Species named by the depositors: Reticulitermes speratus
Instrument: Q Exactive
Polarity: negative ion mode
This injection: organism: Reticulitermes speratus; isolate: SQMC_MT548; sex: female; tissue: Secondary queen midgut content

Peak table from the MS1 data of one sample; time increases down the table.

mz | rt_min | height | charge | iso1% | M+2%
343.0451 | 25.53 | 1.3e4 | - | - | -
494.4207 | 25.63 | 3.6e4 | - | - | -
395.8644 | 25.65 | 1.5e4 | - | - | -
378.9812 | 25.69 | 1.4e4 | - | - | -
495.2204 | 25.72 | 2.5e4 | - | - | -
470.1969 | 25.72 | 1.7e4 | - | - | -
362.9334 | 25.72 | 1.4e4 | - | - | -
374.8458 | 25.75 | 1.3e4 | - | - | -
485.8388 | 25.79 | 1.3e4 | - | - | -
424.9105 | 25.82 | 1.4e4 | - | - | -
232.9441 | 25.85 | 1.7e4 | - | - | -
424.8177 | 25.88 | 3.3e4 | - | - | -
451.8673 | 25.88 | 1.6e4 | - | - | -
445.8325 | 25.88 | 1.6e4 | - | - | -
369.9217 | 25.88 | 1.3e4 | - | - | -
432.8197 | 25.91 | 3.3e4 | - | - | -
350.8580 | 25.91 | 3.0e4 | - | - | -
500.7835 | 25.91 | 2.9e4 | - | - | -
469.7799 | 25.91 | 2.7e4 | - | - | -
660.7092 | 25.91 | 2.2e4 | - | - | -
550.7977 | 25.91 | 1.8e4 | - | - | -
450.8660 | 25.91 | 1.7e4 | - | - | -
520.7758 | 25.91 | 1.7e4 | - | - | -
421.8423 | 25.91 | 1.6e4 | - | - | -
445.8505 | 25.91 | 1.5e4 | - | - | -
257.9130 | 25.91 | 1.5e4 | - | - | -
363.9552 | 25.91 | 1.4e4 | - | - | -
325.8535 | 25.91 | 1.3e4 | - | - | -
311.8515 | 25.95 | 1.4e4 | - | - | -
607.2461 | 25.95 | 1.3e4 | - | - | -
381.9997 | 25.95 | 1.3e4 | - | - | -
317.9174 | 25.95 | 1.3e4 | - | - | -
257.9595 | 26.16 | 1.4e4 | - | - | -
480.8515 | 26.19 | 1.3e4 | - | - | -
523.8492 | 26.21 | 2.0e4 | - | - | -
356.9214 | 26.21 | 1.9e4 | - | - | -
518.8331 | 26.24 | 1.5e4 | - | - | -
487.8103 | 26.24 | 1.3e4 | - | - | -
264.0301 | 26.27 | 1.7e4 | - | - | -
355.1009 | 26.27 | 1.5e4 | - | - | -
261.8510 | 26.27 | 1.3e4 | - | - | -
248.9178 | 26.33 | 1.3e4 | - | - | -
233.9305 | 26.41 | 3.8e4 | - | - | -
401.8816 | 26.43 | 1.3e4 | - | - | -
236.9291 | 26.46 | 2.2e4 | - | - | -
302.9433 | 26.46 | 1.6e4 | - | - | -
550.7976 | 26.46 | 1.4e4 | - | - | -
384.9350 | 26.46 | 1.4e4 | - | - | -
348.8437 | 26.51 | 1.3e4 | - | - | -
395.8646 | 26.56 | 1.3e4 | - | - | -
422.9440 | 26.56 | 1.3e4 | - | - | -
660.7084 | 26.59 | 3.9e4 | - | - | -
557.8329 | 26.59 | 3.8e4 | - | - | -
518.2356 | 26.59 | 3.6e4 | - | - | -
529.8011 | 26.59 | 2.9e4 | - | - | -
379.8636 | 26.59 | 2.7e4 | - | - | -
275.9060 | 26.59 | 2.6e4 | - | - | -
440.9240 | 26.59 | 1.8e4 | - | - | -
268.0072 | 26.59 | 1.4e4 | - | - | -
309.8564 | 26.62 | 3.3e4 | - | - | -
482.8107 | 26.62 | 3.2e4 | - | - | -
432.8200 | 26.62 | 3.0e4 | - | - | -
440.7913 | 26.62 | 2.9e4 | - | - | -
283.9100 | 26.62 | 2.8e4 | - | - | -
572.7894 | 26.62 | 2.6e4 | - | - | -
241.9462 | 26.62 | 2.4e4 | - | - | -
434.8925 | 26.62 | 2.4e4 | - | - | -
227.8939 | 26.62 | 2.4e4 | - | - | -
520.2153 | 26.62 | 2.4e4 | - | - | -
489.8282 | 26.62 | 2.1e4 | - | - | -
435.8936 | 26.62 | 2.0e4 | - | - | -
566.7723 | 26.62 | 1.8e4 | - | - | -
342.8243 | 26.62 | 1.7e4 | - | - | -
429.8764 | 26.62 | 1.6e4 | - | - | -
363.9551 | 26.62 | 1.5e4 | - | - | -
385.8951 | 26.62 | 1.5e4 | - | - | -
445.8505 | 26.62 | 1.5e4 | - | - | -
450.8669 | 26.62 | 1.4e4 | - | - | -
252.9161 | 26.62 | 1.4e4 | - | - | -
418.8447 | 26.62 | 1.3e4 | - | - | -
491.2620 | 26.66 | 3.1e4 | - | - | -
232.9312 | 26.66 | 2.8e4 | - | - | -
376.8910 | 26.66 | 1.3e4 | - | - | -
437.8468 | 26.69 | 1.9e4 | - | - | -
542.8226 | 26.74 | 1.5e4 | - | - | -
585.8201 | 26.76 | 1.8e4 | - | - | -
468.8956 | 26.80 | 1.7e4 | - | - | -
400.8363 | 26.80 | 1.3e4 | - | - | -
475.8111 | 26.83 | 2.0e4 | - | - | -
520.7761 | 26.83 | 1.7e4 | - | - | -
325.8622 | 26.83 | 1.6e4 | - | - | -
286.8742 | 26.85 | 1.5e4 | - | - | -
278.9872 | 26.85 | 1.5e4 | - | - | -
601.7933 | 26.85 | 1.3e4 | - | - | -
283.9292 | 26.85 | 1.3e4 | - | - | -
610.8093 | 26.88 | 1.6e4 | - | - | -
294.8850 | 26.91 | 1.4e4 | - | - | -
480.1697 | 26.91 | 1.3e4 | - | - | -
597.2561 | 26.94 | 2.3e4 | 1 | 62 | -
599.2321 | 26.94 | 1.8e4 | - | - | -
434.1644 | 26.94 | 1.4e4 | - | - | -
257.9593 | 26.94 | 1.4e4 | - | - | -
446.9050 | 27.00 | 2.7e4 | - | - | -
519.2391 | 27.00 | 2.1e4 | - | - | -
483.2626 | 27.00 | 1.9e4 | - | - | -
628.1866 | 27.00 | 1.4e4 | - | - | -
613.2295 | 27.02 | 1.5e4 | - | - | -
375.8436 | 27.05 | 2.5e4 | - | - | -
404.8473 | 27.05 | 1.9e4 | - | - | -
496.1568 | 27.05 | 1.5e4 | - | - | -
511.8178 | 27.05 | 1.5e4 | - | - | -
349.8687 | 27.05 | 1.3e4 | - | - | -
371.8497 | 27.05 | 1.3e4 | - | - | -
488.8784 | 27.08 | 1.4e4 | - | - | -
252.9160 | 27.08 | 1.3e4 | - | - | -
230.9556 | 27.17 | 1.3e4 | - | - | -
447.9231 | 27.17 | 1.3e4 | - | - | -
242.9756 | 27.28 | 1.4e4 | - | - | -
572.7893 | 27.28 | 1.3e4 | - | - | -
335.8619 | 27.33 | 3.9e4 | - | - | -
488.8083 | 27.33 | 3.6e4 | - | - | -
278.9021 | 27.33 | 3.0e4 | - | - | -
443.8311 | 27.33 | 2.2e4 | - | - | -
630.8011 | 27.33 | 1.6e4 | - | - | -
624.7828 | 27.33 | 1.3e4 | - | - | -
346.8896 | 27.36 | 2.0e4 | - | - | -
338.8586 | 27.36 | 1.7e4 | - | - | -
307.9371 | 27.36 | 1.6e4 | - | - | -
566.7727 | 27.39 | 1.3e4 | - | - | -
452.8491 | 27.39 | 1.3e4 | - | - | -
411.3839 | 27.45 | 2.3e4 | - | - | -
522.4520 | 27.53 | 2.5e4 | - | - | -
502.8583 | 27.53 | 1.3e4 | - | - | -
505.8344 | 27.56 | 1.4e4 | - | - | -
438.9179 | 27.58 | 2.0e4 | - | - | -
490.2856 | 27.61 | 2.0e4 | - | - | -
556.7955 | 27.61 | 1.6e4 | - | - | -
488.8090 | 27.63 | 1.3e4 | - | - | -
437.8145 | 27.66 | 1.7e4 | - | - | -
516.8179 | 27.68 | 1.6e4 | - | - | -
230.9858 | 27.71 | 1.3e4 | - | - | -
254.9169 | 27.71 | 1.3e4 | - | - | -
226.9656 | 27.74 | 2.8e4 | - | - | -
452.8488 | 27.74 | 1.3e4 | - | - | -
392.8689 | 27.80 | 1.4e4 | - | - | -
432.8199 | 27.83 | 1.8e4 | - | - | -
404.9181 | 27.83 | 1.5e4 | - | - | -
399.8538 | 27.83 | 1.4e4 | - | - | -
521.8094 | 27.85 | 1.6e4 | - | - | -
346.9242 | 27.85 | 1.3e4 | - | - | -
614.8272 | 27.88 | 2.0e4 | - | - | -
475.8487 | 27.88 | 1.4e4 | - | - | -
430.8854 | 27.90 | 1.9e4 | - | - | -
308.9070 | 27.90 | 1.4e4 | - | - | -
300.9018 | 27.90 | 1.3e4 | - | - | -
495.8434 | 27.90 | 1.3e4 | - | - | -
398.8862 | 27.93 | 1.4e4 | - | - | -
346.1770 | 27.95 | 1.4e4 | - | - | -
485.8392 | 27.98 | 1.3e4 | - | - | -
473.8360 | 28.07 | 1.5e4 | - | - | -
452.8494 | 28.18 | 1.4e4 | - | - | -
490.8086 | 28.20 | 1.6e4 | - | - | -
521.7737 | 28.23 | 4.0e4 | - | - | -
375.8432 | 28.23 | 3.9e4 | - | - | -
278.9024 | 28.23 | 3.8e4 | - | - | -
349.8671 | 28.23 | 3.8e4 | - | - | -
337.8618 | 28.23 | 3.5e4 | - | - | -
443.8302 | 28.23 | 3.3e4 | - | - | -
540.8221 | 28.23 | 3.3e4 | - | - | -
274.8901 | 28.23 | 2.6e4 | - | - | -
474.8337 | 28.23 | 2.4e4 | - | - | -
346.8896 | 28.23 | 2.3e4 | - | - | -
566.7713 | 28.23 | 2.2e4 | - | - | -
348.8435 | 28.23 | 2.2e4 | - | - | -
533.8065 | 28.23 | 2.2e4 | - | - | -
310.8575 | 28.23 | 2.0e4 | - | - | -
505.8012 | 28.23 | 2.0e4 | - | - | -
318.9066 | 28.23 | 1.9e4 | - | - | -
406.8467 | 28.23 | 1.8e4 | - | - | -
400.8361 | 28.23 | 1.6e4 | - | - | -
542.8224 | 28.23 | 1.5e4 | - | - | -
342.8244 | 28.23 | 1.5e4 | - | - | -
485.8394 | 28.23 | 1.5e4 | - | - | -
324.9079 | 28.23 | 1.4e4 | - | - | -
487.8103 | 28.27 | 2.0e4 | - | - | -
557.8331 | 28.27 | 1.4e4 | - | - | -
309.8792 | 28.30 | 1.4e4 | - | - | -
400.9087 | 28.33 | 2.4e4 | - | - | -
717.5188 | 28.36 | 2.3e4 | - | - | -
496.1568 | 28.39 | 1.3e4 | - | - | -
585.8200 | 28.47 | 1.4e4 | - | - | -
468.8230 | 28.49 | 1.5e4 | - | - | -
257.9131 | 28.49 | 1.4e4 | - | - | -
608.8102 | 28.52 | 2.1e4 | - | - | -
511.8161 | 28.52 | 1.4e4 | - | - | -
488.8086 | 28.54 | 3.5e4 | - | - | -
238.9314 | 28.54 | 1.3e4 | - | - | -
588.7631 | 28.54 | 1.3e4 | - | - | -
316.8755 | 28.57 | 1.4e4 | - | - | -
550.7994 | 28.62 | 2.8e4 | - | - | -
317.8802 | 28.62 | 2.4e4 | - | - | -
418.8454 | 28.62 | 2.2e4 | - | - | -
450.8667 | 28.62 | 2.1e4 | - | - | -
348.8697 | 28.62 | 2.0e4 | - | - | -
520.7764 | 28.62 | 1.9e4 | - | - | -
266.9684 | 28.62 | 1.8e4 | - | - | -
338.8761 | 28.62 | 1.5e4 | - | - | -
363.9551 | 28.62 | 1.5e4 | - | - | -
319.9051 | 28.62 | 1.4e4 | - | - | -
368.0052 | 28.62 | 1.3e4 | - | - | -
343.0450 | 28.62 | 1.3e4 | - | - | -
443.8654 | 28.65 | 1.3e4 | - | - | -
480.8525 | 28.71 | 1.5e4 | - | - | -
473.8364 | 28.71 | 1.3e4 | - | - | -
355.3219 | 28.71 | 1.3e4 | - | - | -
316.9476 | 28.74 | 2.8e4 | - | - | -
437.9894 | 28.77 | 1.4e4 | - | - | -
244.9852 | 28.79 | 1.3e4 | - | - | -
278.9023 | 28.81 | 3.6e4 | - | - | -
375.8434 | 28.81 | 3.0e4 | - | - | -
556.7959 | 28.81 | 3.0e4 | - | - | -
338.8582 | 28.81 | 2.1e4 | - | - | -
346.8898 | 28.81 | 1.9e4 | - | - | -
310.8577 | 28.81 | 1.9e4 | - | - | -
490.8090 | 28.81 | 1.8e4 | - | - | -
624.7837 | 28.81 | 1.6e4 | - | - | -
437.8144 | 28.81 | 1.6e4 | - | - | -
613.4706 | 28.83 | 2.5e4 | - | - | -
511.8174 | 28.83 | 1.3e4 | - | - | -
596.2140 | 28.92 | 3.7e4 | - | - | -
495.2981 | 28.92 | 2.3e4 | - | - | -
468.2812 | 28.92 | 1.8e4 | - | - | -
259.9336 | 28.92 | 1.7e4 | - | - | -
428.8386 | 28.96 | 1.8e4 | - | - | -
588.7638 | 28.96 | 1.4e4 | - | - | -
411.8817 | 28.96 | 1.4e4 | - | - | -
566.7725 | 28.96 | 1.3e4 | - | - | -
495.8435 | 28.96 | 1.3e4 | - | - | -
495.3172 | 28.99 | 2.4e4 | - | - | -
831.5029 | 28.99 | 2.2e4 | - | - | -
631.4819 | 28.99 | 1.9e4 | - | - | -
646.1965 | 28.99 | 1.6e4 | - | - | -
224.9648 | 28.99 | 1.3e4 | - | - | -
539.2653 | 29.02 | 1.5e4 | - | - | -
422.9443 | 29.02 | 1.4e4 | - | - | -
447.9229 | 29.05 | 1.5e4 | - | - | -
703.2622 | 29.10 | 1.7e4 | - | - | -
437.8464 | 29.10 | 1.5e4 | - | - | -
555.7983 | 29.12 | 1.4e4 | - | - | -
254.9394 | 29.12 | 1.4e4 | - | - | -
516.8179 | 29.19 | 1.6e4 | - | - | -
399.8537 | 29.19 | 1.4e4 | - | - | -
468.8952 | 29.25 | 1.9e4 | - | - | -
496.8260 | 29.25 | 1.5e4 | - | - | -
357.8540 | 29.25 | 1.3e4 | - | - | -
454.8922 | 29.28 | 1.3e4 | - | - | -
305.9174 | 29.32 | 1.3e4 | - | - | -
507.7996 | 29.35 | 1.5e4 | - | - | -
434.1645 | 29.38 | 1.3e4 | - | - | -
787.5220 | 29.41 | 1.5e4 | - | - | -
375.8774 | 29.43 | 1.9e4 | - | - | -
480.1697 | 29.43 | 1.4e4 | - | - | -
279.8568 | 29.46 | 1.6e4 | - | - | -
278.9872 | 29.48 | 1.6e4 | - | - | -
703.2619 | 29.48 | 1.5e4 | - | - | -
530.8657 | 29.51 | 2.4e4 | - | - | -
254.9056 | 29.54 | 1.6e4 | - | - | -
421.8420 | 29.57 | 1.6e4 | - | - | -
416.8322 | 29.57 | 1.3e4 | - | - | -
492.8051 | 29.61 | 1.4e4 | - | - | -
480.8515 | 29.64 | 1.7e4 | - | - | -
474.8355 | 29.64 | 1.7e4 | - | - | -
566.7727 | 29.64 | 1.3e4 | - | - | -
519.2387 | 29.64 | 1.3e4 | - | - | -
384.8628 | 29.75 | 1.7e4 | - | - | -
631.4814 | 29.81 | 2.8e4 | - | - | -
349.9443 | 29.81 | 1.8e4 | - | - | -
348.8697 | 29.81 | 1.3e4 | - | - | -
459.8387 | 29.84 | 2.7e4 | - | - | -
348.9398 | 29.90 | 1.3e4 | - | - | -
683.4744 | 29.96 | 1.8e4 | - | - | -
585.8197 | 29.98 | 1.5e4 | - | - | -
568.8311 | 29.98 | 1.4e4 | - | - | -
607.8118 | 30.04 | 1.5e4 | - | - | -
630.8019 | 30.04 | 1.5e4 | - | - | -
748.5133 | 30.07 | 1.9e4 | - | - | -
511.7913 | 30.10 | 2.1e4 | - | - | -
427.8563 | 30.10 | 1.8e4 | - | - | -
297.1528 | 30.13 | 1.6e4 | - | - | -
614.8275 | 30.16 | 1.5e4 | - | - | -
391.8517 | 30.19 | 2.6e4 | - | - | -
392.8689 | 30.19 | 1.3e4 | - | - | -
484.8697 | 30.22 | 2.4e4 | - | - | -
572.7889 | 30.22 | 1.8e4 | - | - | -
384.8836 | 30.22 | 1.6e4 | - | - | -
761.5457 | 30.22 | 1.5e4 | - | - | -
563.1283 | 30.22 | 1.5e4 | - | - | -
309.8565 | 30.24 | 3.5e4 | - | - | -
241.9462 | 30.24 | 2.8e4 | - | - | -
424.8177 | 30.24 | 2.7e4 | - | - | -
434.8924 | 30.24 | 2.3e4 | - | - | -
266.9684 | 30.24 | 2.2e4 | - | - | -
363.9548 | 30.24 | 1.8e4 | - | - | -
371.0045 | 30.24 | 1.6e4 | - | - | -
437.9891 | 30.24 | 1.5e4 | - | - | -
300.9019 | 30.24 | 1.4e4 | - | - | -
500.8076 | 30.24 | 1.4e4 | - | - | -
342.8243 | 30.24 | 1.3e4 | - | - | -
351.9415 | 30.24 | 1.3e4 | - | - | -
424.9105 | 30.24 | 1.3e4 | - | - | -
375.8431 | 30.27 | 3.9e4 | - | - | -
334.8642 | 30.27 | 2.7e4 | - | - | -
498.7837 | 30.27 | 2.5e4 | - | - | -
443.8309 | 30.27 | 2.5e4 | - | - | -
566.7721 | 30.27 | 2.0e4 | - | - | -
337.8618 | 30.27 | 1.7e4 | - | - | -
505.8013 | 30.27 | 1.6e4 | - | - | -
274.8898 | 30.27 | 1.5e4 | - | - | -
410.8120 | 30.27 | 1.3e4 | - | - | -
348.8695 | 30.31 | 1.6e4 | - | - | -
521.8095 | 30.31 | 1.5e4 | - | - | -
578.7871 | 30.31 | 1.3e4 | - | - | -
463.8961 | 30.31 | 1.3e4 | - | - | -
721.5495 | 30.34 | 2.8e4 | 1 | 59 | -
429.8765 | 30.34 | 1.7e4 | - | - | -
547.1538 | 30.38 | 1.7e4 | - | - | -
601.7940 | 30.41 | 1.6e4 | - | - | -
443.8650 | 30.41 | 1.3e4 | - | - | -
500.7837 | 30.47 | 3.9e4 | - | - | -
350.8580 | 30.47 | 3.3e4 | - | - | -
432.8198 | 30.47 | 3.0e4 | - | - | -
557.8330 | 30.47 | 2.1e4 | - | - | -
252.9161 | 30.47 | 1.5e4 | - | - | -
516.8175 | 30.47 | 1.5e4 | - | - | -
474.8356 | 30.50 | 1.5e4 | - | - | -
660.4602 | 30.53 | 3.2e4 | 1 | 42 | -
480.8514 | 30.55 | 1.8e4 | - | - | -
834.5215 | 30.57 | 3.4e4 | - | - | -
542.8216 | 30.57 | 1.3e4 | - | - | -
286.8649 | 30.65 | 1.3e4 | - | - | -
508.7787 | 30.68 | 1.4e4 | - | - | -
368.8886 | 30.68 | 1.4e4 | - | - | -
442.8823 | 30.71 | 1.7e4 | - | - | -
733.5497 | 30.71 | 1.6e4 | - | - | -
343.1242 | 30.75 | 1.4e4 | - | - | -
357.0608 | 30.75 | 1.3e4 | - | - | -
821.5178 | 30.80 | 2.8e4 | 1 | 64 | -
686.4755 | 30.80 | 2.7e4 | - | - | -
500.8437 | 30.82 | 2.3e4 | - | - | -
384.8832 | 30.82 | 1.5e4 | - | - | -
438.9175 | 30.85 | 1.7e4 | - | - | -
901.5054 | 30.88 | 2.8e4 | 1 | 45 | -
617.5023 | 30.94 | 3.5e4 | 1 | 53 | -
325.8620 | 30.94 | 1.6e4 | - | - | -
453.8209 | 30.94 | 1.4e4 | - | - | -
376.8907 | 30.94 | 1.4e4 | - | - | -
564.8123 | 30.94 | 1.3e4 | - | - | -
747.5572 | 30.96 | 1.4e4 | - | - | -
492.8051 | 30.96 | 1.3e4 | - | - | -
414.8598 | 30.96 | 1.3e4 | - | - | -
384.9350 | 31.00 | 1.4e4 | - | - | -
340.9069 | 31.03 | 1.3e4 | - | - | -
432.8558 | 31.06 | 2.9e4 | - | - | -
967.4956 | 31.06 | 1.4e4 | - | - | -
951.5205 | 31.09 | 2.2e4 | 1 | 76 | -
323.0284 | 31.09 | 1.3e4 | - | - | -
335.8618 | 31.11 | 2.0e4 | - | - | -
375.8436 | 31.11 | 1.8e4 | - | - | -
278.9022 | 31.11 | 1.4e4 | - | - | -
557.8324 | 31.15 | 1.8e4 | - | - | -
727.5001 | 31.18 | 2.8e4 | - | - | -
404.9192 | 31.18 | 1.4e4 | - | - | -
315.0500 | 31.18 | 1.3e4 | - | - | -
703.2625 | 31.18 | 1.3e4 | - | - | -
525.3093 | 31.18 | 1.3e4 | - | - | -
813.5367 | 31.21 | 2.3e4 | 1 | 48 | -
376.9223 | 31.21 | 1.5e4 | - | - | -
344.9787 | 31.21 | 1.3e4 | - | - | -
1011.4824 | 31.24 | 3.2e4 | 1 | 53 | -
629.5020 | 31.28 | 4.0e4 | 1 | 36 | -
989.4913 | 31.28 | 2.4e4 | - | - | -
878.5768 | 31.28 | 2.0e4 | - | - | -
829.5109 | 31.28 | 1.6e4 | - | - | -
265.8506 | 31.31 | 1.4e4 | - | - | -
735.5653 | 31.31 | 1.3e4 | - | - | -
270.9004 | 31.34 | 2.6e4 | - | - | -
232.9143 | 31.37 | 1.8e4 | - | - | -
290.9339 | 31.37 | 1.3e4 | - | - | -
674.4761 | 31.39 | 2.8e4 | - | - | -
400.8574 | 31.39 | 1.7e4 | - | - | -
788.5436 | 31.49 | 2.3e4 | 1 | 74 | -
294.9533 | 31.51 | 2.0e4 | - | - | -
375.8433 | 31.54 | 3.6e4 | - | - | -
562.8137 | 31.54 | 2.4e4 | - | - | -
556.7960 | 31.54 | 2.0e4 | - | - | -
278.9022 | 31.54 | 1.9e4 | - | - | -
505.8015 | 31.54 | 1.8e4 | - | - | -
490.8083 | 31.54 | 1.4e4 | - | - | -
431.9962 | 31.54 | 1.3e4 | - | - | -
252.9964 | 31.58 | 1.6e4 | - | - | -
